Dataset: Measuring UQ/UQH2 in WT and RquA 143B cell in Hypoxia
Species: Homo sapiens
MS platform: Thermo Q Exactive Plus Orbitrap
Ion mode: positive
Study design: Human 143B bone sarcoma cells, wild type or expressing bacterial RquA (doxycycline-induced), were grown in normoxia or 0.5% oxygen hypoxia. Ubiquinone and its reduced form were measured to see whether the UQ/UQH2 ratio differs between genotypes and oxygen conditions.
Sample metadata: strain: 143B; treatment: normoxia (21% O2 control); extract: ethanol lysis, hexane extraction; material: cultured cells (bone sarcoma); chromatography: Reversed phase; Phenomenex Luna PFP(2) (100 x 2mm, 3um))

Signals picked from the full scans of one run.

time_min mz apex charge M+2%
0.50 760.469 3.9e4 - -
0.50 604.531 6.7e4 - -
0.51 889.541 6.4e4 - -
0.51 880.600 7.4e4 - -
0.51 606.545 6.6e4 - -
0.51 788.314 3.5e4 - -
0.51 846.507 3.2e4 1 -
0.51 866.684 4.8e4 - -
0.52 885.543 4.6e4 - -
0.52 846.637 3.5e4 - -
0.52 876.540 3.8e4 1 78
0.52 872.539 3.2e4 - -
0.52 902.577 3.7e4 1 -
0.52 605.546 1.4e5 - -
0.52 859.532 3.4e4 - -
0.53 837.632 1.5e5 - -
0.53 888.548 1.5e5 - -
0.53 910.531 4.3e4 - -
0.53 876.525 3.2e4 1 -
0.53 685.436 1.5e5 - -
0.53 647.457 1.3e5 1 -
0.53 665.456 4.1e4 - -
0.54 854.580 5.5e4 - -
0.54 760.470 4.1e4 - -
0.54 850.662 9.2e4 - -
0.54 849.671 3.4e4 - -
0.54 852.683 3.2e4 - -
0.54 630.624 1.6e5 1 -
0.55 850.490 3.5e4 1 -
0.55 903.576 3.4e4 - -
0.55 829.725 3.3e4 - -
0.55 805.569 3.4e4 - -
0.55 852.470 3.4e4 - -
0.55 878.504 5.7e4 1 -
0.55 850.468 3.7e4 - -
0.56 805.592 3.0e4 - -
0.56 852.494 3.2e4 - -
0.56 889.557 5.9e4 - -
0.56 902.566 3.8e4 - -
0.56 943.483 6.4e4 - -
0.56 941.481 5.7e4 1 -
0.57 838.523 7.6e4 - -
0.57 911.556 4.7e4 - -
0.57 791.549 1.4e5 - -
0.57 837.538 5.2e4 - -
0.57 863.537 4.6e4 - -
0.57 839.538 4.0e4 - -
0.57 827.687 3.1e4 - -
0.57 944.481 5.2e4 1 -
0.58 846.496 3.0e4 - -
0.59 685.437 8.1e4 1 -
0.59 680.493 4.9e4 - -
0.59 840.556 4.7e4 - -
0.59 850.655 3.3e4 - -
0.59 876.539 3.8e4 - -
0.59 864.499 3.5e4 - -
0.60 825.648 3.1e4 - -
0.60 863.527 3.0e4 - -
0.60 838.636 8.0e4 - -
0.60 878.525 4.0e4 - -
0.60 850.495 3.5e4 - -
0.60 891.532 3.5e4 - -
0.60 907.608 3.1e4 - -
0.60 839.549 3.0e4 - -
0.61 892.520 3.1e4 - -
0.62 877.529 3.2e4 - -
0.62 838.660 1.1e5 - -
0.62 701.409 1.6e5 - -
0.62 647.458 1.3e5 1 -
0.62 685.436 7.5e4 - -
0.62 863.641 3.8e4 - -
0.62 791.574 1.3e5 - -
0.62 864.647 4.7e4 - -
0.63 805.576 4.4e4 - -
0.63 877.534 3.0e4 - -
0.63 631.636 3.9e4 - -
0.63 848.647 4.5e4 - -
0.63 889.542 6.5e4 - -
0.63 826.660 4.7e4 - -
0.63 757.571 4.1e4 - -
0.63 838.631 1.6e5 - -
0.63 803.650 4.4e4 - -
0.63 912.553 3.4e4 - -
0.64 839.670 5.9e4 - -
0.64 886.517 4.0e4 - -
0.64 765.616 3.3e4 - -
0.64 854.581 4.6e4 - -
0.64 680.504 7.0e4 - -
0.64 840.682 5.4e4 - -
0.65 826.682 6.8e4 - -
0.65 857.578 3.5e4 - -
0.65 860.622 5.0e4 - -
0.66 858.610 3.6e4 - -
0.66 765.600 3.5e4 - -
0.66 863.659 7.9e4 - -
0.66 868.700 3.1e4 - -
0.66 791.621 1.3e5 - -
0.66 837.634 1.3e5 - -
0.66 840.678 7.0e4 - -
0.66 779.571 5.8e4 - -
0.66 717.569 5.8e4 - -
0.66 848.647 5.5e4 1 -
0.66 866.663 3.4e4 - -
0.66 861.631 3.0e4 - -
0.66 874.548 3.0e4 - -
0.66 805.577 5.0e4 - -
0.66 902.563 3.7e4 - -
0.66 865.666 3.6e4 - -
0.66 741.551 3.1e4 - -
0.67 870.546 3.1e4 - -
0.67 760.469 3.4e4 - -
0.67 850.671 8.0e4 1 -
0.67 829.726 3.6e4 - -
0.68 925.506 4.6e4 - -
0.68 862.645 1.6e5 - -
0.68 777.573 1.1e5 - -
0.68 830.570 9.5e4 - -
0.68 876.507 3.9e4 - -
0.68 858.606 3.6e4 - -
0.68 788.315 3.4e4 - -
0.68 882.614 3.0e4 - -
0.68 848.670 6.5e4 1 -
0.68 652.537 6.4e4 - -
0.68 886.513 4.5e4 - -
0.68 866.685 4.5e4 - -
0.68 884.604 3.0e4 - -
0.68 843.672 9.5e4 - -
0.68 880.594 6.8e4 1 -
0.68 757.565 4.5e4 - -
0.69 928.603 3.6e4 - -
0.69 846.488 3.9e4 - -
0.69 651.533 1.2e5 - -
0.69 825.661 7.9e4 - -
0.69 636.497 6.0e4 - -
0.69 765.616 3.9e4 - -
0.69 860.506 3.6e4 1 -
0.69 852.668 3.5e4 - -
0.70 827.703 5.3e4 - -
0.70 868.702 3.3e4 - -
0.70 881.593 4.5e4 1 -
0.70 765.599 4.1e4 - -
0.71 723.605 5.1e4 - -
0.71 860.621 4.9e4 - -
0.71 866.663 3.6e4 - -
0.71 828.683 3.9e4 - -
0.71 892.685 3.3e4 1 -
0.71 779.568 6.1e4 - -
0.71 872.552 4.2e4 1 -
0.71 868.687 3.5e4 - -
0.72 831.572 6.2e4 - -
0.72 829.702 3.0e4 - -
0.72 728.540 7.7e4 - -
0.72 604.621 4.4e4 - -
0.73 864.669 7.8e4 - -
0.73 848.650 5.1e4 - -
0.73 902.565 4.2e4 - -
0.73 860.642 6.7e4 1 -
0.73 942.501 3.3e4 - -
0.73 846.648 5.9e4 - -
0.73 712.526 3.9e4 - -
0.73 889.555 3.4e4 - -
0.73 896.561 3.1e4 - -
0.73 856.589 1.4e5 1 -
0.73 701.502 5.3e4 - -
0.73 805.584 5.0e4 - -
0.73 797.092 3.9e4 1 -
0.73 868.533 3.8e4 - -
0.73 845.623 3.6e4 - -
0.73 789.082 3.0e4 - -
0.73 647.459 8.6e4 1 -
0.73 685.434 6.3e4 1 -
0.73 803.102 3.1e4 - -
0.74 854.584 4.6e4 - -
0.74 942.521 4.5e4 - -
0.74 916.510 3.3e4 - -
0.74 796.084 3.1e4 - -
0.74 728.519 1.4e5 1 -
0.74 727.550 1.4e5 - -
0.74 804.578 8.6e4 - -
0.74 844.616 7.7e4 - -
0.74 880.610 6.2e4 - -
0.74 833.591 5.9e4 - -
0.74 884.616 4.8e4 - -
0.74 790.091 3.4e4 - -
0.74 886.588 1.3e5 - -
0.74 700.493 1.2e5 - -
0.74 843.607 5.1e4 - -
0.75 902.582 9.6e4 - -
0.75 859.536 7.2e4 - -
0.75 860.596 6.5e4 - -
0.75 764.539 3.6e4 - -
0.75 970.561 3.5e4 - -
0.75 907.518 6.7e4 - -
0.75 954.589 4.5e4 - -
0.75 618.831 4.0e4 - -
0.75 881.525 3.5e4 - -
0.75 853.567 5.5e4 - -
0.75 623.317 5.0e4 1 -
0.75 614.812 4.2e4 - -
0.75 616.816 3.5e4 - -
0.75 686.817 3.8e4 - -
0.76 772.516 1.5e5 - -
0.76 764.834 1.3e5 - -
0.76 636.884 1.2e5 - -
0.76 645.299 4.4e4 1 -
0.76 682.800 4.1e4 - -
0.76 950.858 3.6e4 - -
0.76 960.511 3.6e4 - -
0.76 936.805 3.3e4 1 -
0.76 945.797 3.0e4 - -
0.76 736.858 1.4e5 - -
0.76 816.562 8.2e4 - -
0.76 986.512 6.6e4 - -
0.76 867.820 5.3e4 - -
0.76 999.511 5.1e4 - -
0.76 882.871 4.5e4 - -
0.76 906.552 4.4e4 - -
0.76 840.564 4.1e4 - -
0.76 737.363 3.9e4 - -
0.76 975.312 3.4e4 - -
0.76 663.855 3.3e4 - -
0.76 817.579 3.1e4 - -
0.76 754.793 3.1e4 - -
0.76 886.777 3.1e4 - -
0.76 771.348 3.0e4 - -
0.76 946.569 1.4e5 - -
0.76 804.843 1.4e5 1 -
0.76 830.809 1.1e5 1 -
0.76 944.555 8.4e4 - -
0.76 610.916 8.0e4 1 -
0.76 905.668 7.5e4 - -
0.76 678.901 7.2e4 1 -
0.76 600.885 7.2e4 - -
0.76 903.632 5.8e4 - -
0.76 973.511 5.2e4 - -
0.76 862.494 4.7e4 - -
0.76 873.331 4.0e4 - -
0.76 731.841 4.0e4 1 42
0.76 612.883 4.0e4 - -
0.76 973.666 3.8e4 - -
0.76 839.340 3.6e4 - -
0.76 608.882 3.6e4 - -
0.76 940.824 1.5e5 1 -
0.76 872.832 1.5e5 1 -
0.76 762.812 1.3e5 - -
0.76 904.522 1.3e5 1 -
0.76 918.539 1.2e5 - -
0.76 668.870 1.1e5 1 -
0.76 900.812 1.0e5 1 40
0.76 837.532 8.2e4 - -
0.76 968.802 7.8e4 1 36
0.76 833.812 7.7e4 - -
0.76 765.839 6.1e4 - -
0.76 746.881 5.6e4 - -
0.76 930.500 5.6e4 - -
0.76 719.850 4.6e4 - -
0.76 761.803 4.4e4 - -
0.76 829.825 4.2e4 - -
0.76 814.882 3.8e4 - -
0.76 900.567 3.8e4 - -
0.76 941.319 3.8e4 2 -
0.76 834.835 3.6e4 - -
0.76 855.825 3.6e4 - -
0.76 642.837 3.3e4 1 -
0.76 766.831 3.3e4 - -
0.76 954.763 3.2e4 - -
0.77 984.771 1.3e5 1 -
0.77 832.823 1.2e5 - -
0.77 972.492 1.2e5 - -
0.77 935.810 5.0e4 - -
0.77 805.351 4.2e4 - -
0.77 907.325 4.2e4 - -
0.77 846.622 3.9e4 1 -
0.77 987.520 3.5e4 - -
0.77 929.486 3.4e4 - -
0.77 750.801 3.1e4 - -
0.77 923.809 3.0e4 - -
0.77 651.864 5.0e4 - -
0.77 828.584 3.7e4 - -
0.77 787.844 3.2e4 - -
0.77 778.812 3.2e4 - -
0.77 712.532 3.2e4 - -
0.77 955.560 3.1e4 - -
0.77 920.558 5.7e4 1 -
0.77 666.238 4.5e4 1 -
0.77 734.226 3.2e4 - -
0.77 988.535 3.1e4 - -
0.77 778.217 3.0e4 - -
0.77 802.561 1.2e5 1 -
0.77 773.522 8.6e4 - -
0.77 865.604 8.5e4 - -
0.77 947.570 7.5e4 - -
0.77 919.537 6.5e4 - -
0.77 945.558 5.3e4 - -
0.77 912.575 4.4e4 - -
0.77 710.227 3.9e4 1 -
0.77 970.574 3.9e4 - -
0.77 710.827 3.1e4 - -
0.78 854.812 8.4e4 - -
0.78 922.805 7.8e4 - -
0.78 642.238 5.1e4 1 -
0.78 990.792 4.8e4 - -
0.78 845.629 3.6e4 - -
0.78 718.839 1.6e5 - -
0.78 786.814 1.1e5 - -
0.78 954.590 4.2e4 - -
0.78 912.552 4.1e4 - -
0.78 970.558 3.7e4 - -
0.78 882.503 3.7e4 - -
0.78 708.812 4.4e4 - -
0.78 893.531 3.8e4 - -
0.78 935.544 3.7e4 - -
0.78 854.576 3.1e4 - -
0.78 640.820 6.3e4 - -
0.78 660.806 5.2e4 - -
0.78 734.800 3.7e4 - -
0.78 728.790 3.3e4 - -
0.79 663.392 9.1e4 - -
0.79 885.545 7.8e4 - -
0.79 666.826 6.0e4 - -
0.79 840.545 4.8e4 - -
0.79 908.522 4.6e4 - -
0.79 927.537 3.3e4 - -
0.79 892.528 6.6e4 - -
0.79 764.604 5.3e4 - -
0.79 934.528 5.0e4 - -
0.79 701.395 3.6e4 - -
0.79 701.405 1.3e5 1 -
0.80 894.555 8.5e4 1 49
0.80 833.576 5.9e4 - -
0.80 920.544 4.4e4 - -
0.80 936.528 3.6e4 - -
0.80 853.670 1.5e5 - -
0.80 832.584 1.4e5 - -
0.80 925.515 1.2e5 1 -
0.80 880.597 8.7e4 1 -
0.80 854.630 8.6e4 - -
0.80 731.515 6.6e4 - -
0.80 866.510 5.6e4 1 -
0.80 868.534 5.5e4 1 -
0.80 962.548 3.9e4 1 -
0.80 858.579 1.4e5 1 -
0.80 872.556 1.2e5 - -
0.80 848.533 1.0e5 - -
0.80 888.557 1.0e5 - -
0.80 874.557 9.4e4 1 -
0.80 851.632 9.4e4 - -
0.80 860.591 8.3e4 - -
0.80 822.538 7.2e4 - -
0.80 844.623 4.7e4 - -
0.80 870.544 3.2e4 1 -
0.81 972.659 4.0e4 - -
0.81 949.547 5.1e4 1 -
0.81 903.564 3.4e4 - -
0.81 838.646 1.5e5 - -
0.81 716.569 7.0e4 - -
0.81 930.643 3.4e4 - -
0.81 913.579 3.2e4 - -
0.81 870.533 3.1e4 - -
0.82 846.504 4.3e4 - -
0.82 865.661 3.7e4 1 -
0.82 928.624 1.5e5 1 -
0.82 824.661 7.8e4 1 -
0.82 842.678 1.4e5 - -
0.82 892.490 3.0e4 - -
0.83 841.729 8.0e4 - -
0.84 679.511 1.5e5 - -
0.84 888.542 1.4e5 1 -
0.84 842.692 1.2e5 - -
0.84 858.608 5.3e4 - -
0.84 828.550 4.3e4 - -
0.84 824.642 1.2e5 1 -
0.84 777.545 1.1e5 - -
0.84 802.640 9.6e4 - -
0.84 841.713 8.8e4 - -
0.84 843.675 7.0e4 - -
0.84 700.525 6.4e4 1 -
0.84 860.503 4.4e4 - -
0.84 801.662 1.6e5 - -
0.84 850.653 5.7e4 - -
0.84 876.511 4.0e4 - -
0.84 942.485 3.8e4 - -
0.84 690.545 1.1e5 1 -
0.84 831.567 4.8e4 - -
0.84 805.584 4.0e4 - -
0.85 861.483 6.2e4 - -
0.85 845.506 4.9e4 - -
0.85 610.595 4.7e4 - -
0.85 625.517 4.2e4 - -
0.85 717.572 3.8e4 - -
0.85 827.549 4.2e4 - -
0.85 833.591 3.8e4 - -
0.85 902.557 3.4e4 - -
0.85 846.494 6.9e4 - -
0.85 878.511 3.7e4 - -
0.86 842.679 9.7e4 - -
0.86 830.563 6.7e4 - -
0.86 651.533 1.1e5 1 -
0.86 839.644 8.6e4 - -
0.86 941.482 6.9e4 - -
